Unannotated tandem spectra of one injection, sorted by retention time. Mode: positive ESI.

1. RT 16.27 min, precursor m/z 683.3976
strong (>30%): 297.1839 315.1962
medium (5-30%): 137.0589 205.1565 281.1857 298.1852 299.1983 316.2005 317.2065 333.2043

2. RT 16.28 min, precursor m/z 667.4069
strong (>30%): 137.0603 281.1880 297.1837 299.1989 315.1931
medium (5-30%): 253.1930 300.2003 316.1996 317.2109 333.2058

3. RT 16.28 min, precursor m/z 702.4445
strong (>30%): 299.1996 315.1929 316.1959 333.2033
medium (5-30%): 137.0600 281.1941 297.1838 317.2064 334.2083 666.4110

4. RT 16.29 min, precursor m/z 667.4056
strong (>30%): 137.0590 299.1990 315.1949
medium (5-30%): 189.1609 253.1953 281.1934 297.1850 316.1976 317.2053 333.1995

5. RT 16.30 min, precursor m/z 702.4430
strong (>30%): 297.1822 299.1986 315.1922 316.1983 317.2073 333.2022
medium (5-30%): 137.0598 189.1633 281.1893 667.4203

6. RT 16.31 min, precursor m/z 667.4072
strong (>30%): 137.0588 253.1957 281.1870 297.1815 299.2003 315.1947
medium (5-30%): 263.1778 300.2048 316.1950 333.2041

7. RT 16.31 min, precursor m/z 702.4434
strong (>30%): 137.0597 281.1901 297.1824 299.2010 315.1956 316.1960 317.2119 333.2041
medium (5-30%): 189.1643 334.2108

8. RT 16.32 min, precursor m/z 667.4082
strong (>30%): 137.0589 253.1919 281.1883 297.1822 299.2006 315.1953
medium (5-30%): 300.2034 316.1956 317.2061 333.2054

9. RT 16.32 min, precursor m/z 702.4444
strong (>30%): 137.0588 281.1892 299.1991 315.1938 316.1999 317.2125 333.2052
medium (5-30%): 189.1657 297.1862 300.2040

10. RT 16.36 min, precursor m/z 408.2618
strong (>30%): 189.1618 281.1884 299.2077
medium (5-30%): 81.0677 137.0613 190.1640 211.1479 253.1909 263.1791 282.1880

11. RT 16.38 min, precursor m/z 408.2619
strong (>30%): 189.1624 211.1468
medium (5-30%): 137.0604 159.1183 190.1648 225.1246 253.1949 263.1786 281.1844 299.1978

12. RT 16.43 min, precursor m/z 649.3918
strong (>30%): 159.1174 189.1636
medium (5-30%): 137.0572 190.1631 213.1607 229.1525 299.1924 315.2024 549.3797 649.3992

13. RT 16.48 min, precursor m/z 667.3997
strong (>30%): 137.0589 189.1627 253.1937 281.1910 297.1848 299.1966 315.1976
medium (5-30%): 205.1586 317.2069 333.2050

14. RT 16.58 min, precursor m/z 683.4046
strong (>30%): 137.0578 297.1824 315.1964 333.2117 647.4019
medium (5-30%): 205.1574 316.1930 334.2029 629.3802 665.4008

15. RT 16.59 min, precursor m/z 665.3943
strong (>30%): 137.0609 205.1572 297.1838 299.1960 315.1946 333.2030 647.3824 648.3972
medium (5-30%): 187.1462 316.1968

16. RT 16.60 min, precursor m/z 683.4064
strong (>30%): 137.0574 297.1840 315.1951 333.2028
medium (5-30%): 205.1603 269.1884 298.1910 316.1953 647.3928 665.3994

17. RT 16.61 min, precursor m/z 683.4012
strong (>30%): 137.0592 297.1836 315.1950 333.2043
medium (5-30%): 205.1563 269.1878 298.1837 316.1965 647.3842 665.4109

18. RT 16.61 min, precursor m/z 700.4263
strong (>30%): 137.0587 297.1843 315.1960 333.2008
medium (5-30%): 269.1938 316.1962 334.2154 647.3964 665.4030 666.4071

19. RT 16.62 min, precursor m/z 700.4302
strong (>30%): 297.1815 315.1958 333.2016
medium (5-30%): 137.0586 298.1929 316.1982 334.2067 647.3885 665.3915 666.4039

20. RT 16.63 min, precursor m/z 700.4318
strong (>30%): 137.0607 297.1811 315.1943 333.2047 665.4077
medium (5-30%): 316.1927 317.2140 334.2130 647.4028 666.4155

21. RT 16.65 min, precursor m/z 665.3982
strong (>30%): 137.0597 297.1831 315.1921
medium (5-30%): 269.1858 298.1849 316.2007 317.2062 333.2034 629.3810 647.4023

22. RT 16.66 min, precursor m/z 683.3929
strong (>30%): 137.0581 297.1853 315.1956 333.2063
medium (5-30%): 269.1876 298.1874 299.2049 316.1961 629.3813 647.3907

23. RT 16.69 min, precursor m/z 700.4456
strong (>30%): 315.1946 333.2036
medium (5-30%): 137.0585 297.1840 297.2394 316.1926 317.2080 331.1926 334.2075 665.3997

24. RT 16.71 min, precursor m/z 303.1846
strong (>30%): 93.0722 95.0852 105.0715 137.0572 139.0788 147.1174 149.1340 159.1177 243.1751 285.1848

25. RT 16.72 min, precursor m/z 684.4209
strong (>30%): 297.1837 315.1941 333.2052
medium (5-30%): 187.1467 189.1633 269.1935 298.1904 299.2006 316.2091 334.2098

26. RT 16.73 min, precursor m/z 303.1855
strong (>30%): 93.0696 105.0711 137.0574 139.0753 147.1160 149.1306 159.1184 201.1632 243.1777 285.1830

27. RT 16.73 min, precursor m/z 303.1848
strong (>30%): 105.0691 137.0583 139.0741 147.1148 149.1335 159.1160 201.1608 225.1651 243.1734 285.1868

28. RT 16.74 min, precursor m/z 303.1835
strong (>30%): 105.0714 137.0600 139.0742 147.1150 149.1327 159.1162 201.1620 243.1748 267.1740 285.1840

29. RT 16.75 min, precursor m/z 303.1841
strong (>30%): 93.0703 105.0671 137.0577 139.0756 147.1151 149.1326 201.1636 243.1724 257.1870 285.1826

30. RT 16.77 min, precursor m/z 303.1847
strong (>30%): 105.0702 137.0601 139.0747 147.1165 149.1329 159.1151 199.1471 201.1624 243.1739 285.1831

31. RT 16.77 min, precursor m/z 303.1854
strong (>30%): 93.0685 105.0701 137.0582 139.0778 147.1163 149.1324 159.1149 201.1635 243.1772 285.1852

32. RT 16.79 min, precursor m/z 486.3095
strong (>30%): 189.1628 191.1799 301.2116
medium (5-30%): 81.0699 119.0846 121.1008 139.0747 161.1335 255.2128 302.2196

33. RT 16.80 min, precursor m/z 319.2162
strong (>30%): 81.0701 93.0698 95.0844 105.0683 109.1014 111.0809 119.0862 121.1018 161.1322 189.1639

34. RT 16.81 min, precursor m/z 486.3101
strong (>30%): 189.1640 301.2141
medium (5-30%): 81.0692 93.0677 95.0875 121.1006 139.0749 161.1341 191.1790 302.2153

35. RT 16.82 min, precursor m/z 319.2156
strong (>30%): 81.0698 93.0699 95.0843 105.0694 111.0812 119.0852 121.1009 161.1322 189.1626 191.1788

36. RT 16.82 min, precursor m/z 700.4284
strong (>30%): 315.1955 333.2062
medium (5-30%): 137.0582 297.1824 316.1973 334.2091 665.4052 666.4085
weak (<5%): 243.1393 299.1968

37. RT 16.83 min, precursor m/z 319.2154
strong (>30%): 81.0687 93.0695 95.0852 105.0698 107.0846 111.0793 119.0843 121.1011 189.1634 191.1802

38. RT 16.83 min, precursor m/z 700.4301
strong (>30%): 315.1943 333.2053 665.4014
medium (5-30%): 137.0600 297.1841 316.1983 334.2085 666.4039 700.4369
weak (<5%): 298.1846

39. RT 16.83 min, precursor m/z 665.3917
strong (>30%): 137.0587 315.1946 333.2046
medium (5-30%): 217.1593 243.1339 297.1839 298.1861 316.1976 334.2092
weak (<5%): 313.1805

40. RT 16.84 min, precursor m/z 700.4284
strong (>30%): 315.1943 333.2045
medium (5-30%): 137.0608 297.1846 316.1998 334.2096 665.3981 666.4054
weak (<5%): 243.1385

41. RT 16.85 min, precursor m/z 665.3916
strong (>30%): 315.1944 333.2049
medium (5-30%): 137.0593 205.1587 217.1566 243.1386 297.1835 316.1986 334.2082
weak (<5%): 145.0997

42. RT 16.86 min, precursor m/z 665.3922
strong (>30%): 315.1940 333.2063
medium (5-30%): 137.0600 217.1581 243.1363 297.1853 298.1883 316.1972 334.2092
weak (<5%): 203.1787

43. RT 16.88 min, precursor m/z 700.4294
strong (>30%): 315.1938 333.2046 665.4057
medium (5-30%): 137.0591 297.1862 316.1992 334.2106 666.4053
weak (<5%): 243.1393 335.2151

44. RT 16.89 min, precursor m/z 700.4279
strong (>30%): 315.1946 333.2040
medium (5-30%): 137.0583 297.1855 316.1969 334.2073 665.4001 666.4089
weak (<5%): 243.1413 335.2099

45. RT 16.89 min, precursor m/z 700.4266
strong (>30%): 315.1935 333.2050 665.4053
medium (5-30%): 137.0604 297.1822 316.1950 334.2103 666.4023 700.4299
weak (<5%): 243.1346

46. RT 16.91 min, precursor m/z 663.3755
strong (>30%): 297.1853 315.1924 333.2035
medium (5-30%): 137.0590 217.1575 243.1342 316.2024 645.3752
weak (<5%): 331.1837 334.2115

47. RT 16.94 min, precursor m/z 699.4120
strong (>30%): 315.1964 333.2066
medium (5-30%): 137.0581 243.1401 297.1835 316.1967 331.1873 334.2119 665.4037 666.4049

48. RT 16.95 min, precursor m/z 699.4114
strong (>30%): 315.1949 333.2065
medium (5-30%): 137.0604 297.1835 316.1962 331.1909 334.2116 663.3776 665.4011 666.3945

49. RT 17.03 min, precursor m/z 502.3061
strong (>30%): 159.1151 161.1329 299.1980
medium (5-30%): 135.1148 157.0986 162.1342 189.1616 223.1433 281.1888 317.2073

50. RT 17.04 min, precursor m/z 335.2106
strong (>30%): 159.1160 161.1309
medium (5-30%): 105.0720 115.0399 121.0975 162.1348 163.1459 187.1471 189.1636 225.1581

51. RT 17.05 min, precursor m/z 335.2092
strong (>30%): 159.1191 161.1312
medium (5-30%): 81.0683 105.0687 119.0808 121.0992 157.1019 162.1366 189.1663 299.2021

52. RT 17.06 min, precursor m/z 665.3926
strong (>30%): 297.1860 315.1941
medium (5-30%): 137.0595 205.1661 215.1345 217.1578 243.1410 298.1877 316.1981 333.1987

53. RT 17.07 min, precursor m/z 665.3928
strong (>30%): 315.1946
medium (5-30%): 137.0604 217.1570 243.1388 297.1810 313.1879 316.1992 333.2082 647.3884 665.3900

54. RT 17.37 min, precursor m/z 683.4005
strong (>30%): 297.1840 315.1946 333.2054
medium (5-30%): 137.0594 269.1907 298.1933 313.1809 316.1970 629.3846 647.3719

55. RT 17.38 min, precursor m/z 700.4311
strong (>30%): 315.1914 333.2027
medium (5-30%): 137.0581 297.1844 313.1723 316.2027 317.2010 331.1877 334.2089 647.3845

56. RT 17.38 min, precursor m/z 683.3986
strong (>30%): 297.1838 315.1923 333.2075
medium (5-30%): 137.0571 297.2260 298.1832 316.1896 331.1930 334.2050 629.3852

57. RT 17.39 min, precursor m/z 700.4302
strong (>30%): 315.1947 333.2051
medium (5-30%): 137.0617 287.1897 297.1857 313.1774 316.1944 331.1902 334.2055 334.2476

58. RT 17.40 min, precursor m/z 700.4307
strong (>30%): 315.1963 333.2049
medium (5-30%): 137.0589 287.2015 297.1844 316.2003 334.2082
weak (<5%): 189.1612 298.1783 331.1842

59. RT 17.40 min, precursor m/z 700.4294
strong (>30%): 315.1944 333.2044
medium (5-30%): 137.0565 243.1339 297.1841 298.1884 313.1762 316.1953 331.1918 334.2082

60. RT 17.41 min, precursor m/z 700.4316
strong (>30%): 315.1923 333.2060
medium (5-30%): 137.0612 297.1841 298.1808 316.1972 331.1933 334.2083
weak (<5%): 285.1802 335.2065

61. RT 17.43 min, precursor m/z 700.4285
strong (>30%): 315.1942 333.2043
medium (5-30%): 137.0580 287.2066 297.1846 316.1985 334.2078
weak (<5%): 269.1813 331.1819 335.2146

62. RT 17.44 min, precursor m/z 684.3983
strong (>30%): 297.1861 315.1918 333.2031
medium (5-30%): 137.0572 189.0918 243.1692 269.1870 287.2032 316.1954 334.2041

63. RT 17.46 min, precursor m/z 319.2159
strong (>30%): 81.0696 93.0699 95.0859 105.0701 109.1001 119.0835 121.0987 189.1602 191.1791
medium (5-30%): 111.0793

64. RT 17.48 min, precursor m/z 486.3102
strong (>30%): 189.1625 301.2142
medium (5-30%): 95.0836 121.1005 139.0746 191.1780 255.2107 263.1830 281.1850 302.2216

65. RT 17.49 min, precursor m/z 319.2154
strong (>30%): 81.0692 93.0703 95.0856 105.0700 111.0799 121.1022 189.1646 191.1800
medium (5-30%): 109.1004 133.1013

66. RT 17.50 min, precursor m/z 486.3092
strong (>30%): 139.0764 189.1639 191.1771 301.2135
medium (5-30%): 95.0850 109.0993 121.1015 161.1317 263.1826 302.2184

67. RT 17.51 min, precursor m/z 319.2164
strong (>30%): 81.0704 93.0699 95.0851 105.0686 111.0809 119.0860 121.1013 161.1322 189.1631 191.1793

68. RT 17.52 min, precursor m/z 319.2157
strong (>30%): 81.0693 93.0692 95.0855 105.0698 109.1021 111.0804 119.0843 121.1016 189.1633 191.1778

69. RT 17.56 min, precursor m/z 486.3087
strong (>30%): 189.1649 301.2165
medium (5-30%): 95.0844 121.0999 139.0743 191.1763 201.1644 255.2096 263.1776 302.2171

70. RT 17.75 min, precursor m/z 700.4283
strong (>30%): 331.1892
medium (5-30%): 271.1671 281.1975 287.1581 299.1964 313.1830 317.2133 332.1948 347.1780 349.1984

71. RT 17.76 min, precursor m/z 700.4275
strong (>30%): 313.1790 331.1873 332.1931
medium (5-30%): 137.0581 271.1674 287.1631 299.2003 315.1913 333.2064 349.1968

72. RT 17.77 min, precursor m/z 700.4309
strong (>30%): 331.1870 349.2003
medium (5-30%): 271.1764 273.1506 285.1812 287.1643 313.1754 315.1881 332.1977 333.2123

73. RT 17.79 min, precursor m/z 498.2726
strong (>30%): 159.1167 161.1315
medium (5-30%): 105.0720 153.0529 162.1380 171.0643 187.1471 241.1488 313.1742 331.2104

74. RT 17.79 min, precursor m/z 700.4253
strong (>30%): 331.1908
medium (5-30%): 137.0593 271.1690 287.1626 299.2004 313.1835 315.1916 332.1916 333.2022 349.2055

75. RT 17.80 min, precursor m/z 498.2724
strong (>30%): 159.1157 161.1322
medium (5-30%): 113.0215 162.1380 171.0648 171.1122 219.1746 267.1673 295.1688 313.1843

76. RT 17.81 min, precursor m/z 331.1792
strong (>30%): 159.1185 161.1325
medium (5-30%): 81.0716 93.0677 105.0694 121.0998 125.0581 153.0529 157.0974 162.1390

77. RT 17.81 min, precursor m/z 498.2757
strong (>30%): 159.1175 161.1319
medium (5-30%): 153.0534 155.0726 160.1226 162.1345 171.0688 267.1676 285.1812 313.1774

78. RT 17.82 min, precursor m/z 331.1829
strong (>30%): 159.1190 161.1324
medium (5-30%): 93.0716 105.0677 107.0868 113.0228 125.0621 153.0562 162.1324 239.1399

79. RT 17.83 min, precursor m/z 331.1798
strong (>30%): 159.1177 161.1318
medium (5-30%): 81.0689 91.0605 105.0667 131.0836 137.0559 153.0541 162.1333 213.1601

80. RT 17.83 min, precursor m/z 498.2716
strong (>30%): 159.1158 161.1329
medium (5-30%): 153.0520 162.1404 171.0633 201.1594 219.1756 267.1571 295.1700 313.1790

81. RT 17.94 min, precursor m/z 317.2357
strong (>30%): 81.0684 93.0695 95.0859 107.0850 109.1022 121.1010 135.1179 147.1144 149.1326 229.1958

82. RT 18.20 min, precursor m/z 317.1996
strong (>30%): 81.0682 119.0855 159.1158 169.1013 189.1644 211.1496 213.1649 223.1474 253.2000 263.1794

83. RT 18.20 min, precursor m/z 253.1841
strong (>30%): 169.0998 211.1465
medium (5-30%): 154.0738 170.1046
weak (<5%): 212.1522

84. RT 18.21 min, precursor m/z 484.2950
strong (>30%): 159.1165 189.1618 211.1460 213.1637 281.1893 299.1990
medium (5-30%): 155.0703 190.1669 253.1940 263.1789

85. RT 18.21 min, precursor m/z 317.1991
strong (>30%): 81.0702 121.0994 157.0989 159.1171 169.1021 189.1640 211.1467 213.1635 221.1343 263.1765

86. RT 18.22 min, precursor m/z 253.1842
strong (>30%): 169.1004 211.1477
medium (5-30%): 155.0799 170.1035 212.1512 213.1404
weak (<5%): 145.0269 154.0783

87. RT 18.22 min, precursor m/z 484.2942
strong (>30%): 159.1162 189.1632 211.1477 213.1639 281.1891 299.1992
medium (5-30%): 214.1673 253.1965 263.1778 282.1887

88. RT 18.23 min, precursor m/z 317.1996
strong (>30%): 159.1156 169.1007 189.1616 211.1477 213.1624 223.1465
medium (5-30%): 121.1010 145.0999 214.1691 263.1815

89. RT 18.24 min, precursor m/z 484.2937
strong (>30%): 159.1171 189.1634 211.1475 213.1646 253.1983 263.1779 281.1893 299.1987
medium (5-30%): 155.0680 190.1656

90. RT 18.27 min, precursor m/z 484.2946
strong (>30%): 159.1168 189.1638 211.1485 213.1615 253.1955 281.1905 299.2004
medium (5-30%): 212.1556 263.1785 300.2083

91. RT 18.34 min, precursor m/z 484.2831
strong (>30%): 137.0586 189.1615 211.1463 253.1955 281.1890 299.1974
medium (5-30%): 159.1175 190.1661 213.1642 263.1799

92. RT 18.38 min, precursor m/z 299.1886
strong (>30%): 145.1009 157.0980 159.1153 169.1002 211.1486 223.1467 225.1275 225.1600 239.1410 253.1954

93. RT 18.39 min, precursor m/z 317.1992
strong (>30%): 81.0695 137.0588 145.1008 159.1165 169.1001 189.1627 211.1483 225.1255 253.1914 263.1787

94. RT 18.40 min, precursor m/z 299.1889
strong (>30%): 119.0851 145.1010 159.1163 169.1014 197.1319 211.1467 221.1317 223.1485 225.1270 253.1925

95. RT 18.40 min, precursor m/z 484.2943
strong (>30%): 137.0598 189.1629 263.1779 281.1886 299.2000
medium (5-30%): 155.0683 211.1481 253.1940 271.2038 300.2047

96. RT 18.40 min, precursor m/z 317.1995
strong (>30%): 81.0690 119.0853 137.0589 145.0999 159.1171 169.1011 189.1633 211.1481 225.1267 263.1803

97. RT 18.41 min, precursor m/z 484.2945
strong (>30%): 137.0589 189.1633 263.1787 281.1892 299.1995
medium (5-30%): 155.0694 211.1472 253.1963 271.2020 300.2042

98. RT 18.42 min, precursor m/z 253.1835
strong (>30%): 169.1006 211.1487
medium (5-30%): 170.1034 183.1162 197.1305 199.1454
weak (<5%): 155.0828 156.0923 182.1095 212.1488

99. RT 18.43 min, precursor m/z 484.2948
strong (>30%): 137.0589 189.1625 253.1936 263.1793 281.1889 299.2000
medium (5-30%): 155.0697 190.1662 211.1477 225.1264

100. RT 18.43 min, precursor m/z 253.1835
strong (>30%): 169.1004 197.1322 211.1485
medium (5-30%): 170.1052 182.1060 183.1158 198.1405 212.1521 225.1628
weak (<5%): 155.0814

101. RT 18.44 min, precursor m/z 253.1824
strong (>30%): 169.1010 211.1478
medium (5-30%): 155.0837 170.1052 182.1102 183.1167 197.1301 198.1386 212.1478
weak (<5%): 143.0819

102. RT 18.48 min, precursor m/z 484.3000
strong (>30%): 137.0598 189.1626 253.1928 281.1890 299.1995
medium (5-30%): 211.1473 225.1261 263.1777 271.2040 300.2056

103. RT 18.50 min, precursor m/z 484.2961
strong (>30%): 189.1630 263.1779 281.1888 299.1975
medium (5-30%): 137.0579 155.0708 159.1164 211.1481 225.1270 253.1935

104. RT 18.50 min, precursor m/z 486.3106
strong (>30%): 137.0598 189.1628 190.1650 281.1872 299.1990
medium (5-30%): 159.1165 211.1501 253.1946 263.1786 300.2021

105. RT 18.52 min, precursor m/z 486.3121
strong (>30%): 189.1632 190.1665 299.1996
medium (5-30%): 137.0613 159.1165 209.1296 211.1468 253.1918 281.1899 283.2059

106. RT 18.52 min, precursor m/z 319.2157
strong (>30%): 81.0694 121.0992 159.1159 189.1650 209.1313 211.1473 223.1501
medium (5-30%): 119.0855 145.1019 169.0999

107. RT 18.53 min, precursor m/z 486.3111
strong (>30%): 189.1638 301.2151
medium (5-30%): 137.0583 159.1164 190.1660 209.1323 265.1934 281.1872 283.2024 299.1981

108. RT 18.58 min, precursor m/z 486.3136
strong (>30%): 159.1161 189.1643 265.1939 301.2156
medium (5-30%): 190.1670 209.1314 223.1490 281.1889 283.2042 299.2029

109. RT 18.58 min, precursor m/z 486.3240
strong (>30%): 159.1151 189.1622 265.1957 283.2032 301.2130
medium (5-30%): 190.1650 209.1340 223.1456 281.1823 299.2034

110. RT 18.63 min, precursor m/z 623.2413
strong (>30%): 545.2654 605.2404 606.2471
medium (5-30%): 309.1948 604.3781

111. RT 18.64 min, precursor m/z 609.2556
strong (>30%): 278.1527

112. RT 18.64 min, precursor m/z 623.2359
strong (>30%): 545.2156 605.2330 606.2321
medium (5-30%): 147.1220 247.1642 473.8177 563.2236

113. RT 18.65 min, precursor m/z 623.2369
strong (>30%): 623.2463
medium (5-30%): 545.2269 605.2388 606.2475
weak (<5%): 161.1417 279.2381 315.2264 358.2371 369.1364 564.2357

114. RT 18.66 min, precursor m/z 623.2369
strong (>30%): 545.2148 605.2331 606.2363
medium (5-30%): 147.1227 291.1667 530.1979 546.2122 573.2081 595.2289 607.1878

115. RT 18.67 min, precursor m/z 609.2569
strong (>30%): 591.3492

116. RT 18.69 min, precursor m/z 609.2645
strong (>30%): 609.2626
weak (<5%): 159.1173 261.1649 457.2780 517.3900 607.6759

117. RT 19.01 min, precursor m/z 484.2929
strong (>30%): 159.1171 187.1479 189.1644 299.2022
medium (5-30%): 190.1632 211.1474 223.1485 253.1977 271.2058 317.2076

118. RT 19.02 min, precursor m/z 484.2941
strong (>30%): 159.1185 189.1644 253.1951 299.2030
medium (5-30%): 163.1467 187.1480 190.1672 195.1006 263.1816 300.2064

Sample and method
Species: Eremophila clarkei
Mass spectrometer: micrOTOF-Q II
This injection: phylogenetic clade: h12; material: leaf extract; setting: eremean
Project: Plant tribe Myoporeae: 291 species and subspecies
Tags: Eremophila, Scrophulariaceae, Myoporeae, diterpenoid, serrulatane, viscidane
